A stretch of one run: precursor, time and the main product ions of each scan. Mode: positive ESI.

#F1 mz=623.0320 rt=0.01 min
623.0312:100 558.0154:31 541.0081:12 540.0052:93 478.9860:4 477.9886:36 475.9924:21 457.9821:5 455.9870:18 415.9717:13 413.9758:13 393.9701:21 353.9553:4 351.9604:8 331.9533:9 290.9280:4 289.9422:6 287.9473:4 269.9360:4

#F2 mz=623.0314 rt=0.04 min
623.0323:100 559.0198:4 558.0162:32 541.0088:11 540.0060:94 478.9897:4 477.9894:36 475.9938:20 457.9844:6 455.9878:18 415.9719:13 413.9762:14 395.9661:4 393.9704:21 373.9653:4 353.9563:4 351.9599:8 331.9535:10 291.9374:4 290.9276:4 289.9445:6

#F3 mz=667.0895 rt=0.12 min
624.0541:4 623.0326:11 622.0309:100 540.0076:16 393.9659:4 389.0119:3 331.9527:3 330.7729:2 152.0579:7

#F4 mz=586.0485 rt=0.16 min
560.0195:7 559.0416:9 559.0095:5 558.0168:100 475.9920:11 455.9917:12 402.8323:4 393.9630:5 334.0275:4 310.9959:4 226.9762:4

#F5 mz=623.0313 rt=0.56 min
623.0315:99 559.0204:4 558.0168:32 541.0093:13 540.0057:100 478.9901:5 477.9892:39 475.9929:23 457.9836:7 455.9869:19 415.9726:14 413.9765:14 395.9670:4 393.9700:21 373.9645:4 353.9566:5 351.9594:8 331.9540:10 289.9441:6 287.9472:4 269.9370:4

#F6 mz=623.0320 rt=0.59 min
623.0324:98 559.0192:4 558.0161:32 541.0100:11 540.0057:100 478.9873:4 477.9889:39 475.9935:23 457.9825:6 455.9867:20 415.9730:13 413.9760:16 393.9702:21 373.9638:4 353.9560:5 351.9592:8 333.9501:4 331.9526:12 329.9576:4 291.9389:4 290.9276:4 289.9428:6 287.9470:4 269.9377:4

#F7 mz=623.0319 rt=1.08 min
623.0319:100 559.0182:4 558.0163:33 541.0096:11 540.0051:97 478.9878:4 477.9895:39 475.9933:23 457.9828:6 455.9881:19 415.9731:14 413.9765:14 395.9653:4 393.9705:21 373.9626:4 353.9551:5 351.9600:8 331.9537:11 290.9250:4 289.9419:5 287.9480:4

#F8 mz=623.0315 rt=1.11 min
623.0318:95 559.0223:4 558.0154:35 541.0090:10 540.0056:100 478.9873:5 477.9894:38 475.9924:22 457.9810:6 455.9869:18 415.9724:14 413.9767:13 395.9647:4 393.9706:20 373.9637:5 353.9547:4 351.9594:8 333.9481:4 331.9537:11 329.9576:4 291.9373:4 290.9278:4 289.9422:7 269.9378:4

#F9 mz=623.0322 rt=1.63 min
623.0317:92 558.0168:34 541.0101:11 540.0056:100 478.9890:5 477.9889:41 475.9926:21 457.9835:6 455.9872:18 415.9717:13 413.9760:14 395.9662:4 393.9708:20 373.9640:4 353.9570:5 351.9604:8 333.9487:4 331.9543:12 329.9594:4 311.9483:3 289.9424:6 287.9462:4

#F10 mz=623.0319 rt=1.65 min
623.0321:92 559.0214:4 558.0175:31 541.0094:11 540.0060:100 478.9865:5 477.9892:37 475.9937:22 457.9822:6 455.9874:19 415.9721:14 413.9766:12 395.9666:4 393.9718:23 373.9656:4 353.9557:5 351.9607:8 349.9639:4 333.9501:4 331.9532:12 329.9576:4 291.9403:4 290.9274:5 289.9426:6 287.9468:4 269.9372:5 125.9905:4

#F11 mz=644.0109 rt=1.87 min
644.0149:100 602.0207:12 463.4074:6 399.8320:6 316.9014:6 251.0350:6 187.1109:5 112.0500:5

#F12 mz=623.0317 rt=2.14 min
623.0329:98 559.0226:4 558.0181:35 541.0078:12 540.0073:100 478.9910:4 477.9900:39 475.9937:22 457.9822:6 455.9870:19 415.9737:13 413.9773:16 395.9684:4 393.9712:22 373.9657:5 353.9567:4 351.9612:8 333.9503:4 331.9531:12 329.9583:4 291.9403:4 290.9275:4 289.9419:7 287.9481:4 269.9385:4 125.9911:4

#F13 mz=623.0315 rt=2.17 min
623.0330:99 559.0220:4 558.0170:35 541.0108:12 540.0070:100 478.9890:5 477.9895:39 475.9939:23 457.9836:6 455.9883:22 415.9734:15 413.9772:12 395.9673:4 393.9710:23 373.9650:4 353.9534:5 351.9605:9 331.9542:12 311.9472:4 291.9390:4 290.9294:4 289.9443:7 287.9492:5

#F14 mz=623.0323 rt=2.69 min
623.0306:100 559.0181:3 558.0161:34 541.0090:12 540.0057:99 478.9875:5 477.9888:41 475.9929:23 457.9825:7 455.9865:21 415.9717:15 413.9763:14 393.9699:20 373.9627:4 353.9556:4 351.9605:9 349.9644:3 333.9473:4 331.9532:11 329.9586:4 291.9387:4 290.9268:4 289.9431:6 287.9490:4 269.9355:4

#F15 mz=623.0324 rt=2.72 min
623.0320:97 559.0218:3 558.0172:30 541.0100:12 540.0065:100 478.9881:5 477.9891:37 475.9942:22 457.9835:6 455.9882:18 415.9730:12 413.9764:14 393.9713:21 373.9653:4 353.9555:6 351.9598:8 331.9535:13 329.9568:3 289.9435:6 287.9472:5 269.9357:5

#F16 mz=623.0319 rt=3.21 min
623.0324:100 559.0197:5 558.0168:34 541.0078:12 540.0060:100 478.9898:6 477.9899:39 475.9943:23 457.9843:7 455.9880:18 415.9716:14 413.9763:12 395.9664:4 393.9706:22 373.9634:4 353.9547:4 351.9606:8 333.9495:5 331.9535:11 329.9568:4 290.9277:4 289.9432:6 287.9471:4 269.9370:4 125.9914:4

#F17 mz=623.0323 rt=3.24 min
623.0313:94 559.0187:4 558.0176:34 541.0081:11 540.0059:100 478.9881:5 477.9900:39 475.9937:22 457.9830:6 455.9865:20 415.9733:15 413.9769:15 395.9695:3 393.9709:21 353.9567:4 351.9599:8 333.9492:4 331.9528:11 291.9372:4 290.9267:4 289.9424:6 287.9482:5 269.9370:3

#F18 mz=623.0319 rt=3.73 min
623.0317:97 559.0190:4 558.0158:37 541.0086:12 540.0059:100 478.9887:4 477.9889:45 475.9952:24 457.9842:7 455.9882:21 415.9726:16 413.9769:16 395.9651:5 393.9708:23 373.9620:5 353.9560:5 351.9601:9 333.9492:4 331.9537:12 329.9593:4 290.9273:4 289.9425:6 287.9465:5 245.9369:4 125.9897:4

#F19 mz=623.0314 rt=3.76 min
623.0322:100 559.0157:5 558.0169:33 541.0083:13 540.0057:98 478.9886:4 477.9899:36 475.9935:21 457.9843:6 455.9875:22 415.9719:16 413.9776:15 395.9657:4 393.9696:23 391.9758:4 373.9639:4 353.9570:4 351.9617:9 333.9502:4 331.9545:11 291.9390:5 290.9288:5 289.9423:6 269.9374:5

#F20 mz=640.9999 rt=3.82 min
639.2018:29 602.0128:100 541.0208:29 506.1093:30 351.0730:30 311.8452:29 279.8645:36 243.0658:35 185.0907:37 110.0735:38

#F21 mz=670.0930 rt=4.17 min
623.0215:12 622.0245:23 464.8125:5 448.9596:7 376.0385:5 365.1929:5 359.0323:7 318.9339:5 307.0385:6 271.1577:6 244.1259:6 235.0696:5 220.1019:6 210.0941:5 209.1072:5 207.0911:5 191.0480:13 153.0592:7 152.0564:100 147.0802:6 142.9442:5 138.0500:7 130.0512:5 116.0728:7 101.0715:5

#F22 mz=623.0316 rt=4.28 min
623.0319:99 559.0204:4 558.0168:33 541.0087:12 540.0061:100 478.9876:5 477.9893:39 475.9932:24 457.9836:6 455.9865:19 415.9720:13 413.9761:14 395.9657:5 393.9706:24 373.9619:5 353.9564:6 351.9599:9 331.9531:11 329.9579:4 311.9463:4 291.9390:4 290.9262:4 289.9434:8 287.9453:4 269.9372:4

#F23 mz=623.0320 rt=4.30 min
623.0325:99 558.0170:31 541.0087:9 540.0059:100 478.9862:4 477.9893:39 475.9952:21 457.9848:5 455.9865:19 415.9737:14 413.9774:15 395.9662:4 393.9702:20 373.9639:4 353.9557:4 351.9594:8 333.9489:4 331.9537:13 291.9393:4 290.9271:5 289.9432:6 287.9462:4 269.9379:4

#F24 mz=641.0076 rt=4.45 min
602.0203:100 502.0724:20 450.4938:20 423.2368:21 384.9027:21 342.2045:22 326.1864:21 187.1104:20 167.0809:21 133.0593:20 129.1034:28

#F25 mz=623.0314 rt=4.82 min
623.0305:98 559.0209:4 558.0151:34 541.0074:11 540.0047:100 478.9866:5 477.9883:38 475.9933:22 457.9822:6 455.9863:20 415.9732:14 413.9754:15 393.9695:21 373.9617:4 353.9557:5 351.9576:8 333.9481:4 331.9535:13 329.9570:4 290.9268:5 289.9436:5 287.9467:4 269.9364:4

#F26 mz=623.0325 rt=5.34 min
623.0323:92 559.0157:4 558.0161:35 541.0085:13 540.0062:100 478.9899:5 477.9893:38 475.9932:24 457.9843:7 455.9884:19 415.9733:14 413.9765:15 395.9662:4 393.9698:23 373.9660:4 353.9547:6 351.9583:8 331.9532:14 311.9467:4 290.9280:4 289.9425:7 287.9477:5 269.9376:3 125.9915:4

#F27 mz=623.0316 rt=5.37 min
623.0314:97 559.0202:4 558.0170:35 541.0075:13 540.0060:100 478.9876:4 477.9889:41 475.9925:25 457.9829:7 455.9883:22 415.9726:16 413.9774:13 395.9655:4 393.9704:26 373.9644:5 353.9567:5 351.9596:8 349.9657:4 333.9496:4 331.9543:13 329.9579:4 311.9508:4 289.9443:6 287.9464:4 269.9373:4

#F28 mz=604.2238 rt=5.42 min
499.1894:3 465.9171:3 411.1673:4 398.1960:3 300.1367:7 292.9803:4 289.8636:4 265.0895:4 260.0966:5 259.0867:7 255.1089:11 241.0748:6 230.0996:18 229.0957:100 227.1172:7 218.0322:3 193.1164:4 188.0749:6 185.0739:5 184.0746:27 183.0936:10 171.0726:4 166.0579:4 130.0652:7 103.0528:4

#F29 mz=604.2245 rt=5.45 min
602.2316:5 586.1913:4 519.1481:5 457.1663:8 438.0150:5 376.1619:5 348.1465:5 340.1191:4 321.1059:4 315.1542:4 314.1639:4 310.1219:4 301.1240:6 268.1154:4 265.1005:5 259.0938:13 256.9089:4 256.1069:5 241.0837:4 239.1231:4 237.1077:7 230.1013:12 229.0972:100 213.0825:7 201.0794:4 191.0664:4 186.0799:5 185.0774:7 184.0751:48 183.1453:5 183.0903:8 176.0703:4 172.0583:5 167.0817:5 133.0802:4

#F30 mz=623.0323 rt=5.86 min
623.0313:92 559.0222:4 558.0162:31 541.0073:11 540.0055:100 478.9844:4 477.9893:39 475.9935:22 457.9840:6 455.9862:18 415.9720:13 413.9778:13 395.9671:4 393.9716:21 373.9635:4 353.9563:6 351.9598:7 333.9505:5 331.9554:9 329.9590:3 289.9441:7 287.9492:4 269.9368:5

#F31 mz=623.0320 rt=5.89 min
623.0315:98 559.0181:4 558.0168:33 541.0074:11 540.0050:100 478.9850:5 477.9888:41 475.9926:26 457.9836:7 455.9862:21 415.9732:15 413.9771:15 395.9652:5 393.9692:23 373.9622:4 353.9562:4 351.9592:8 333.9499:4 331.9533:13 311.9463:4 291.9377:4 290.9266:4 289.9436:7 287.9471:4

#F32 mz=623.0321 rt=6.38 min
623.0313:98 559.0202:5 558.0164:32 541.0081:14 540.0070:100 478.9887:5 477.9898:41 475.9940:21 457.9843:7 455.9878:21 415.9725:16 413.9756:13 395.9664:4 393.9702:28 373.9645:4 353.9565:5 351.9588:8 333.9506:4 331.9540:12 329.9581:4 291.9358:4 290.9256:4 289.9442:7 287.9470:5

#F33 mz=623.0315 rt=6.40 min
623.0316:90 559.0215:4 558.0164:34 541.0089:11 540.0052:100 478.9879:5 477.9883:39 475.9935:22 457.9842:8 455.9874:19 415.9723:13 413.9769:17 395.9634:4 393.9710:22 391.9746:3 373.9658:3 353.9566:4 352.9442:4 351.9599:9 333.9505:4 331.9534:12 291.9379:4 290.9274:5 289.9414:7 287.9471:4 269.9345:3

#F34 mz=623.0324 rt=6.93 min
623.0311:100 559.0189:6 558.0152:35 541.0093:12 540.0060:98 478.9857:5 477.9899:37 475.9920:21 457.9844:7 455.9860:20 415.9710:14 413.9764:13 395.9649:5 393.9709:22 391.9772:5 373.9641:4 353.9553:6 351.9589:6 331.9533:11 290.9269:4 289.9412:7 287.9483:4

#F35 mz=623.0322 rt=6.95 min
623.0320:94 559.0195:4 558.0173:30 541.0109:11 540.0060:100 477.9888:39 475.9939:20 457.9829:8 455.9874:17 415.9725:12 413.9758:12 395.9650:4 393.9698:21 373.9624:4 353.9548:5 351.9595:9 331.9538:11 329.9584:4 311.9474:4 290.9274:4 289.9427:7 287.9469:4

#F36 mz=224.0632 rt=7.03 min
222.1172:33 215.0062:33 214.9851:35 209.0119:100 208.0416:37 207.0316:65 191.0005:80 169.0362:65 146.0251:71 132.9584:60 108.0411:31 104.9584:46

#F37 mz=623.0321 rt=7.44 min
623.0327:96 559.0184:5 558.0175:31 541.0092:11 540.0059:100 478.9885:5 477.9907:38 475.9944:22 457.9852:6 455.9877:18 416.9587:3 415.9707:12 413.9772:14 395.9659:4 393.9705:22 373.9640:3 353.9548:5 351.9606:9 349.9644:4 331.9522:12 311.9493:4 291.9397:5 290.9265:3 289.9455:6 287.9488:5 269.9357:4

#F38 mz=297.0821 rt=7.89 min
286.0256:3 285.0305:15 284.0305:36 283.0307:100 282.0511:8 281.0543:20 268.9975:8 267.9983:18 266.9993:61 266.0213:7 265.0177:9 250.9874:4 249.9872:4 247.0122:3 236.1307:2 229.0018:3 228.0213:3 227.0348:5 226.0378:3 225.0406:39 223.0312:3 210.9378:2 208.0991:3 207.0360:3

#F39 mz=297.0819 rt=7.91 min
285.0271:9 284.0317:30 283.0313:100 282.0477:6 281.0504:11 268.9949:5 267.9995:8 267.0656:4 266.9964:61 266.0244:4 265.0203:14 259.0613:3 250.9895:4 248.9854:5 228.0181:5 227.0402:4 226.0396:10 225.0438:35 223.0371:3 209.0082:9 185.0727:4 163.1508:4 112.0866:4 95.0876:5

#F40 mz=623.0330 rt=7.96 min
623.0317:92 559.0218:4 558.0175:35 541.0101:13 540.0063:100 478.9896:3 477.9894:38 475.9923:19 457.9829:9 456.9903:3 455.9870:24 415.9732:15 413.9771:14 411.9799:4 395.9641:5 393.9714:25 391.9721:4 353.9570:5 352.9485:4 351.9588:9 333.9495:4 331.9525:11 311.9449:4 291.9376:4 290.9276:4 289.9433:7 287.9480:4 269.9376:4

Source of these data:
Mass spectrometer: maXis
Sample: run type: blank
Project: C.acnes and S.aureus BHI coculture
Tags: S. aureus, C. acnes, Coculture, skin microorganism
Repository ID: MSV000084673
